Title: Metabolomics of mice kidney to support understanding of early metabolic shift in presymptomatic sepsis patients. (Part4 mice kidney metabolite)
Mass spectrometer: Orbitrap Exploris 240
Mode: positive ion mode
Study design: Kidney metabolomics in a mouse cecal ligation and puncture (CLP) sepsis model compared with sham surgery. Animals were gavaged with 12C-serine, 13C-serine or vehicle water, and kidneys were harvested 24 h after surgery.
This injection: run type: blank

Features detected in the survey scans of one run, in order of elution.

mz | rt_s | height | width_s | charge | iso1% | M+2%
463.809 | 79 | 5.3e4 | 7 | - | - | -
363.790 | 79 | 4.0e4 | 13 | - | - | -
336.803 | 79 | 3.5e4 | 14 | - | - | -
470.812 | 79 | 3.4e4 | 7 | - | - | -
485.812 | 79 | 3.3e4 | 13 | - | - | -
461.830 | 79 | 3.0e4 | 7 | - | - | -
484.828 | 80 | 7.6e4 | 13 | - | - | -
164.128 | 80 | 5.5e4 | 3 | - | - | -
175.988 | 80 | 5.3e4 | 31 | - | - | -
322.879 | 80 | 5.1e4 | 22 | - | - | -
467.801 | 80 | 3.9e4 | 13 | - | - | -
381.800 | 80 | 3.7e4 | 13 | - | - | -
464.723 | 80 | 3.6e4 | 13 | - | - | -
481.819 | 80 | 3.5e4 | 12 | - | - | -
180.967 | 80 | 3.2e4 | 16 | - | - | -
422.804 | 80 | 2.5e4 | 13 | - | - | -
246.862 | 80 | 3.9e4 | 13 | - | - | -
73.969 | 82 | 4.6e5 | 19 | - | - | -
115.037 | 82 | 3.8e5 | 3 | - | - | -
118.943 | 82 | 1.9e5 | 36 | - | - | -
68.130 | 83 | 3.1e5 | 3 | - | - | -
193.151 | 83 | 2.7e5 | 3 | - | - | -
68.129 | 83 | 1.9e5 | 3 | - | - | -
158.962 | 83 | 1.3e5 | 8 | - | - | -
252.897 | 83 | 9.0e4 | 52 | - | - | -
85.028 | 84 | 3.3e5 | 4 | - | - | -
313.310 | 84 | 1.8e5 | 308 | - | - | -
66.115 | 84 | 1.8e5 | 3 | - | - | -
66.116 | 84 | 1.6e5 | 4 | - | - | -
75.969 | 84 | 1.0e5 | 5 | - | - | -
136.953 | 84 | 9.8e4 | 23 | - | - | -
203.086 | 85 | 4.1e5 | 4 | - | - | -
74.953 | 85 | 1.0e5 | 4 | - | - | -
400.801 | 85 | 9.7e4 | 96 | - | - | -
418.811 | 86 | 7.2e4 | 30 | - | - | -
175.988 | 87 | 5.8e4 | 20 | - | - | -
252.144 | 88 | 1.4e5 | 4 | - | - | -
131.118 | 88 | 8.7e4 | 157 | - | - | -
84.044 | 89 | 2.8e5 | 169 | - | - | -
178.107 | 89 | 5.6e4 | 3 | - | - | -
462.825 | 93 | 3.7e5 | 9 | 1 | 19 | 16
73.969 | 93 | 2.8e5 | 28 | - | - | -
252.144 | 93 | 2.7e5 | 2 | - | - | -
163.940 | 93 | 2.3e5 | 3 | - | - | -
134.961 | 93 | 1.8e5 | 27 | - | - | -
119.959 | 93 | 1.3e5 | 23 | - | - | -
484.828 | 93 | 1.3e5 | 153 | 1 | 22 | -
480.836 | 93 | 1.3e5 | 4 | - | - | -
79.956 | 93 | 1.3e5 | 154 | - | - | -
114.066 | 93 | 1.2e5 | 28 | - | - | -
470.812 | 93 | 1.1e5 | 4 | - | - | -
463.809 | 93 | 9.6e4 | 4 | - | - | -
460.830 | 93 | 9.3e4 | 4 | - | - | -
482.836 | 93 | 9.0e4 | 5 | - | - | -
112.050 | 93 | 8.7e4 | 3 | - | - | -
181.951 | 93 | 7.4e4 | 5 | - | - | -
72.961 | 93 | 7.4e4 | 32 | - | - | -
146.937 | 93 | 7.3e4 | 34 | - | - | -
322.879 | 93 | 7.3e4 | 180 | - | - | -
164.948 | 93 | 7.2e4 | 174 | - | - | -
467.801 | 93 | 7.2e4 | 26 | - | - | -
505.830 | 93 | 6.7e4 | 9 | - | - | -
363.790 | 93 | 6.3e4 | 154 | - | - | -
180.967 | 93 | 6.3e4 | 4 | - | - | -
488.822 | 93 | 6.2e4 | 4 | - | - | -
481.819 | 93 | 6.2e4 | 8 | - | - | -
485.811 | 93 | 5.9e4 | 154 | - | - | -
81.954 | 93 | 5.7e4 | 154 | - | - | -
94.065 | 93 | 5.6e4 | 4 | - | - | -
461.831 | 93 | 5.1e4 | 4 | - | - | -
445.798 | 93 | 5.0e4 | 3 | - | - | -
309.870 | 93 | 4.8e4 | 3 | - | - | -
279.884 | 93 | 4.4e4 | 4 | - | - | -
160.961 | 93 | 4.1e4 | 3 | - | - | -
132.077 | 93 | 4.1e4 | 3 | - | - | -
135.945 | 93 | 3.4e4 | 2 | - | - | -
145.930 | 93 | 3.4e4 | 3 | - | - | -
271.897 | 93 | 3.2e4 | 8 | - | - | -
479.852 | 93 | 3.2e4 | 8 | - | - | -
466.819 | 93 | 3.0e4 | 8 | - | - | -
280.890 | 93 | 2.7e4 | 31 | - | - | -
177.972 | 93 | 2.7e4 | 154 | - | - | -
465.807 | 93 | 2.6e4 | 8 | - | - | -
398.805 | 93 | 2.6e4 | 21 | - | - | -
478.840 | 93 | 2.6e4 | 9 | - | - | -
71.049 | 93 | 2.6e4 | 5 | - | - | -
461.812 | 93 | 2.5e4 | 4 | - | - | -
408.788 | 93 | 2.5e4 | 5 | - | - | -
214.107 | 93 | 2.4e4 | 5 | - | - | -
389.808 | 93 | 2.4e4 | 9 | - | - | -
172.992 | 94 | 1.5e5 | 27 | - | - | -
154.982 | 94 | 4.5e4 | 25 | - | - | -
80.049 | 96 | 2.9e5 | 16 | - | - | -
98.980 | 96 | 3.4e4 | 153 | - | - | -
103.050 | 98 | 4.6e4 | 16 | - | - | -
150.112 | 100 | 5.2e4 | 4 | - | - | -
72.044 | 103 | 5.3e4 | 35 | - | - | -
75.100 | 103 | 1.2e5 | 4 | - | - | -
144.997 | 105 | 3.5e4 | 21 | - | - | -
174.112 | 106 | 5.0e4 | 4 | - | - | -
